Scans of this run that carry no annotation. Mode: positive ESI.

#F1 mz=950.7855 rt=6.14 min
peak_mz & rel_int \\
950.787 & 5 \\
325.310 & 10 \\
312.297 & 22 \\
311.294 & 100 \\
309.278 & 7 \\
298.282 & 18 \\
297.278 & 96 \\
283.263 & 17 \\
95.086 & 4 \\
89.060 & 5 \\

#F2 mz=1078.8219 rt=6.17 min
peak_mz & rel_int \\
339.325 & 11 \\
173.153 & 16 \\
133.086 & 4 \\
117.091 & 9 \\
115.112 & 11 \\
98.985 & 100 \\
89.060 & 9 \\

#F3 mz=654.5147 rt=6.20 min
peak_mz & rel_int \\
312.297 & 25 \\
311.294 & 100 \\
133.088 & 6 \\
89.060 & 11 \\

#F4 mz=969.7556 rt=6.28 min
peak_mz & rel_int \\
969.757 & 100 \\
967.753 & 1 \\
686.490 & 1 \\
685.485 & 2 \\
314.309 & 1 \\
313.301 & 3 \\
312.298 & 4 \\
311.294 & 3 \\
284.271 & 1 \\
283.263 & 1 \\
255.232 & 1 \\
95.087 & 1 \\
89.061 & 1 \\
81.071 & 1 \\

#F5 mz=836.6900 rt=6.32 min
peak_mz & rel_int \\
836.686 & 4 \\
311.294 & 6 \\
284.266 & 18 \\
283.263 & 100 \\
256.235 & 16 \\
255.232 & 90 \\
227.200 & 6 \\

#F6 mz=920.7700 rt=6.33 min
peak_mz & rel_int \\
312.297 & 26 \\
311.294 & 100 \\
284.266 & 9 \\
283.263 & 27 \\

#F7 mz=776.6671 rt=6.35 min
peak_mz & rel_int \\
311.294 & 18 \\
284.266 & 21 \\
283.263 & 100 \\
255.232 & 14 \\

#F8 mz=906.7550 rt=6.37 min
peak_mz & rel_int \\
906.755 & 5 \\
325.309 & 8 \\
312.297 & 20 \\
311.294 & 100 \\
309.278 & 7 \\
298.282 & 18 \\
297.278 & 93 \\
284.266 & 5 \\
283.263 & 27 \\
281.247 & 17 \\
255.231 & 7 \\

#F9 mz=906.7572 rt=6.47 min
peak_mz & rel_int \\
906.759 & 5 \\
325.309 & 9 \\
312.297 & 22 \\
311.294 & 100 \\
298.282 & 20 \\
297.278 & 94 \\
283.263 & 14 \\

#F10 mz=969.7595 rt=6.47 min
peak_mz & rel_int \\
969.756 & 100 \\
685.486 & 3 \\
314.305 & 1 \\
313.300 & 2 \\
312.298 & 4 \\
311.294 & 6 \\
284.267 & 1 \\
283.264 & 3 \\
133.087 & 1 \\
109.102 & 1 \\
98.985 & 1 \\
95.087 & 1 \\
89.061 & 2 \\
81.071 & 1 \\

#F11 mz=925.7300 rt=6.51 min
peak_mz & rel_int \\
925.730 & 100 \\
642.474 & 1 \\
641.459 & 2 \\
314.308 & 1 \\
313.301 & 2 \\
312.303 & 3 \\
311.294 & 3 \\
284.271 & 1 \\
283.264 & 3 \\
255.235 & 1 \\
133.087 & 1 \\
95.087 & 1 \\
89.061 & 1 \\
87.045 & 1 \\

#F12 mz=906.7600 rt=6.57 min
peak_mz & rel_int \\
906.759 & 7 \\
339.325 & 4 \\
325.310 & 8 \\
312.297 & 23 \\
311.294 & 100 \\
298.282 & 16 \\
297.278 & 82 \\
284.266 & 4 \\
283.263 & 21 \\

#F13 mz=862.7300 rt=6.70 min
peak_mz & rel_int \\
325.310 & 6 \\
312.297 & 19 \\
311.294 & 100 \\
298.282 & 16 \\
297.278 & 82 \\
283.262 & 10 \\
200.237 & 19 \\

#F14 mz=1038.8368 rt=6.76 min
peak_mz & rel_int \\
1038.845 & 6 \\
325.310 & 5 \\
312.297 & 21 \\
311.294 & 100 \\
309.279 & 4 \\
298.282 & 16 \\
297.278 & 93 \\
283.263 & 9 \\
95.086 & 4 \\
89.060 & 5 \\

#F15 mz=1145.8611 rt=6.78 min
peak_mz & rel_int \\
1145.861 & 100 \\
862.589 & 2 \\
861.590 & 4 \\
314.309 & 2 \\
313.300 & 5 \\
312.297 & 7 \\
311.294 & 5 \\
95.087 & 1 \\
93.071 & 1 \\
91.056 & 1 \\
89.061 & 1 \\
87.045 & 2 \\
81.071 & 1 \\
79.055 & 1 \\

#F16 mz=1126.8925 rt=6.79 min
peak_mz & rel_int \\
340.329 & 9 \\
339.325 & 13 \\
325.310 & 6 \\
312.297 & 26 \\
311.294 & 100 \\
298.282 & 16 \\
297.278 & 72 \\
283.263 & 9 \\
95.086 & 4 \\
89.060 & 4 \\

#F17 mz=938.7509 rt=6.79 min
peak_mz & rel_int \\
938.755 & 5 \\
312.297 & 5 \\
311.294 & 10 \\
298.283 & 4 \\
297.278 & 19 \\
284.266 & 17 \\
283.263 & 100 \\
270.251 & 14 \\
269.247 & 77 \\
255.231 & 22 \\
241.216 & 5 \\
95.086 & 5 \\
89.060 & 5 \\

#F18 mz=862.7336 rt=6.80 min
peak_mz & rel_int \\
862.734 & 4 \\
325.310 & 8 \\
312.297 & 22 \\
311.294 & 100 \\
298.282 & 20 \\
297.278 & 96 \\
283.263 & 12 \\
200.237 & 12 \\

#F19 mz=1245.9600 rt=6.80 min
peak_mz & rel_int \\
312.297 & 34 \\
311.294 & 98 \\
284.266 & 30 \\
283.263 & 100 \\
133.087 & 4 \\
117.091 & 10 \\
115.077 & 5 \\
109.103 & 4 \\
95.087 & 7 \\
89.061 & 6 \\
87.045 & 5 \\
81.070 & 6 \\

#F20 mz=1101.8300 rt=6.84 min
peak_mz & rel_int \\
1101.835 & 100 \\
818.567 & 2 \\
817.567 & 3 \\
668.536 & 1 \\
667.528 & 2 \\
314.310 & 1 \\
313.300 & 4 \\
312.297 & 5 \\
311.294 & 4 \\
270.319 & 1 \\
200.237 & 4 \\
109.103 & 1 \\
95.087 & 1 \\
93.071 & 1 \\
81.071 & 1 \\

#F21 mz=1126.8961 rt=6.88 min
peak_mz & rel_int \\
340.329 & 10 \\
339.325 & 15 \\
325.310 & 8 \\
312.297 & 25 \\
311.294 & 100 \\
298.282 & 15 \\
297.278 & 80 \\
283.263 & 15 \\
95.086 & 5 \\

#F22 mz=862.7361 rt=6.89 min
peak_mz & rel_int \\
862.736 & 6 \\
325.310 & 9 \\
312.297 & 23 \\
311.294 & 100 \\
298.282 & 21 \\
297.278 & 98 \\
283.263 & 13 \\
200.237 & 24 \\

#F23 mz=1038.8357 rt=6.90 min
peak_mz & rel_int \\
1038.849 & 4 \\
312.298 & 21 \\
311.294 & 98 \\
309.278 & 4 \\
298.282 & 18 \\
297.278 & 100 \\
283.263 & 7 \\
95.086 & 5 \\
89.060 & 5 \\
81.070 & 4 \\

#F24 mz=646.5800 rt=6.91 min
peak_mz & rel_int \\
339.295 & 9 \\
311.300 & 7 \\
283.268 & 10 \\
264.272 & 6 \\
262.257 & 7 \\
201.244 & 6 \\
200.237 & 100 \\
109.102 & 6 \\
95.086 & 12 \\
83.087 & 6 \\
81.071 & 15 \\

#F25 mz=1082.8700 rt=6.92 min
peak_mz & rel_int \\
339.326 & 6 \\
325.309 & 5 \\
312.297 & 21 \\
311.294 & 100 \\
298.282 & 13 \\
297.278 & 70 \\
283.263 & 9 \\
98.985 & 7 \\
89.060 & 5 \\

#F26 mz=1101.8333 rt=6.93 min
peak_mz & rel_int \\
1101.835 & 100 \\
818.565 & 1 \\
817.563 & 3 \\
668.528 & 1 \\
667.525 & 2 \\
314.303 & 1 \\
313.300 & 3 \\
312.297 & 4 \\
311.294 & 3 \\

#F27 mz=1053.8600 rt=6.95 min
peak_mz & rel_int \\
313.301 & 5 \\
312.297 & 34 \\
311.294 & 100 \\
98.985 & 78 \\

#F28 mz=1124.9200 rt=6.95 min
peak_mz & rel_int \\
367.357 & 6 \\
340.329 & 14 \\
339.325 & 49 \\
312.297 & 28 \\
311.294 & 100 \\
297.278 & 15 \\
283.263 & 12 \\

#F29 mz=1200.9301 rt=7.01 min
peak_mz & rel_int \\
312.297 & 18 \\
311.294 & 95 \\
309.278 & 10 \\
284.266 & 18 \\
283.263 & 100 \\
95.086 & 4 \\
89.060 & 6 \\

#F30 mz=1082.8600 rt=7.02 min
peak_mz & rel_int \\
1082.865 & 5 \\
339.325 & 6 \\
325.310 & 7 \\
312.297 & 24 \\
311.294 & 100 \\
298.282 & 16 \\
297.278 & 89 \\
283.263 & 16 \\

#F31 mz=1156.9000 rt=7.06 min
peak_mz & rel_int \\
312.297 & 21 \\
311.294 & 98 \\
309.278 & 5 \\
284.266 & 19 \\
283.263 & 100 \\
89.060 & 4 \\

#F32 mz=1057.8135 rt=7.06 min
peak_mz & rel_int \\
1057.809 & 100 \\
774.558 & 1 \\
773.541 & 3 \\
313.303 & 1 \\
312.298 & 2 \\
311.300 & 1 \\
200.237 & 3 \\
121.103 & 1 \\
98.985 & 2 \\
95.086 & 2 \\
93.071 & 1 \\
89.061 & 1 \\
83.087 & 1 \\
81.071 & 1 \\
79.055 & 1 \\

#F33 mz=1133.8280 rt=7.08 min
peak_mz & rel_int \\
1133.825 & 100 \\
878.608 & 2 \\
877.584 & 3 \\
312.301 & 1 \\
311.300 & 2 \\
285.275 & 2 \\
284.266 & 3 \\
283.263 & 3 \\
121.102 & 1 \\
117.092 & 1 \\
105.071 & 1 \\
98.985 & 1 \\
95.087 & 1 \\
89.061 & 1 \\
81.071 & 1 \\

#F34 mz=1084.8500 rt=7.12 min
peak_mz & rel_int \\
312.297 & 6 \\
311.294 & 15 \\
297.278 & 6 \\
284.266 & 19 \\
283.263 & 100 \\
255.231 & 8 \\

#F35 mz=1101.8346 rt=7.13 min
peak_mz & rel_int \\
1101.835 & 100 \\
818.565 & 2 \\
817.564 & 4 \\
667.524 & 1 \\
314.309 & 1 \\
313.301 & 2 \\
312.297 & 3 \\
311.294 & 2 \\

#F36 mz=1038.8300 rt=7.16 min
peak_mz & rel_int \\
325.310 & 5 \\
312.298 & 20 \\
311.294 & 100 \\
298.282 & 13 \\
297.278 & 74 \\
297.244 & 5 \\
283.263 & 27 \\

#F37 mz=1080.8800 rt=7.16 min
peak_mz & rel_int \\
340.329 & 15 \\
339.325 & 64 \\
312.297 & 19 \\
311.294 & 100 \\
297.278 & 19 \\
283.263 & 6 \\
98.985 & 12 \\

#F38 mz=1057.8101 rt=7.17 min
peak_mz & rel_int \\
1057.809 & 100 \\
774.539 & 1 \\
773.537 & 2 \\
313.301 & 1 \\
312.297 & 2 \\
311.294 & 2 \\
200.237 & 1 \\

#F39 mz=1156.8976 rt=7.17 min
peak_mz & rel_int \\
312.297 & 20 \\
311.294 & 96 \\
309.278 & 8 \\
284.266 & 21 \\
283.263 & 100 \\

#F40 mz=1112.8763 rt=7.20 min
peak_mz & rel_int \\
1112.875 & 4 \\
312.297 & 20 \\
311.294 & 92 \\
309.278 & 11 \\
284.266 & 20 \\
283.263 & 100 \\
89.060 & 5 \\

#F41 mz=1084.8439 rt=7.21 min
peak_mz & rel_int \\
311.294 & 14 \\
284.266 & 18 \\
283.263 & 100 \\
255.231 & 16 \\

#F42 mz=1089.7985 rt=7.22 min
peak_mz & rel_int \\
1089.799 & 100 \\
834.559 & 1 \\
833.555 & 2 \\
285.269 & 1 \\
284.266 & 1 \\
283.263 & 1 \\
95.087 & 1 \\

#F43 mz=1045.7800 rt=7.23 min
peak_mz & rel_int \\
1045.775 & 100 \\
790.555 & 1 \\
789.531 & 3 \\
312.300 & 1 \\
311.300 & 2 \\
285.273 & 1 \\
284.272 & 2 \\
283.268 & 3 \\
121.103 & 1 \\
98.986 & 1 \\
95.087 & 1 \\
93.071 & 1 \\
89.061 & 1 \\
81.071 & 1 \\

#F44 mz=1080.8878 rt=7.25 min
peak_mz & rel_int \\
340.329 & 17 \\
339.325 & 75 \\
312.297 & 25 \\
311.294 & 100 \\
283.263 & 4 \\
98.985 & 10 \\

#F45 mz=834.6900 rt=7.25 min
peak_mz & rel_int \\
311.294 & 20 \\
310.282 & 8 \\
309.278 & 34 \\
297.278 & 15 \\
283.263 & 21 \\
281.247 & 7 \\
269.247 & 7 \\
201.240 & 25 \\
200.237 & 100 \\
117.091 & 5 \\
115.076 & 4 \\
89.061 & 5 \\

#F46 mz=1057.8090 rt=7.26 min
peak_mz & rel_int \\
1057.809 & 100 \\
774.541 & 2 \\
773.537 & 3 \\
314.304 & 1 \\
313.300 & 1 \\
312.297 & 2 \\
311.294 & 1 \\
200.237 & 1 \\

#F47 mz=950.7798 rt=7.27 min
peak_mz & rel_int \\
950.780 & 6 \\
325.278 & 4 \\
312.298 & 21 \\
311.294 & 100 \\
311.261 & 5 \\
309.278 & 5 \\
298.281 & 19 \\
297.278 & 84 \\
297.247 & 15 \\
283.263 & 27 \\
81.071 & 5 \\

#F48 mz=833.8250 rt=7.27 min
peak_mz & rel_int \\
311.294 & 9 \\
309.279 & 16 \\
297.279 & 12 \\
283.263 & 15 \\
269.247 & 7 \\
201.241 & 15 \\
200.237 & 100 \\

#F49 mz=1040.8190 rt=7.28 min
peak_mz & rel_int \\
311.294 & 13 \\
284.266 & 19 \\
283.263 & 100 \\
255.231 & 11 \\

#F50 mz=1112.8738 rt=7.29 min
peak_mz & rel_int \\
312.297 & 20 \\
311.294 & 93 \\
309.278 & 4 \\
284.266 & 20 \\
283.263 & 100 \\

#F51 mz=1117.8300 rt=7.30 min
peak_mz & rel_int \\
1117.829 & 100 \\
862.611 & 1 \\
861.606 & 1 \\
833.576 & 1 \\
312.303 & 1 \\
311.296 & 2 \\
284.270 & 1 \\
283.267 & 1 \\
95.087 & 1 \\

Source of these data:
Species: Homo sapiens
Mass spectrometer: Q Exactive
Preparation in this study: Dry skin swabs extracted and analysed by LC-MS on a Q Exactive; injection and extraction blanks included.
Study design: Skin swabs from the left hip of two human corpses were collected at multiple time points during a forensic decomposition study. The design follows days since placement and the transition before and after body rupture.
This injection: material: skin swab, left hip (dry swab); clinical group: post rupture; time: 14 days since placement
Data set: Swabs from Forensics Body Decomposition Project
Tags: Corpse, Swab, Decomposition
MassIVE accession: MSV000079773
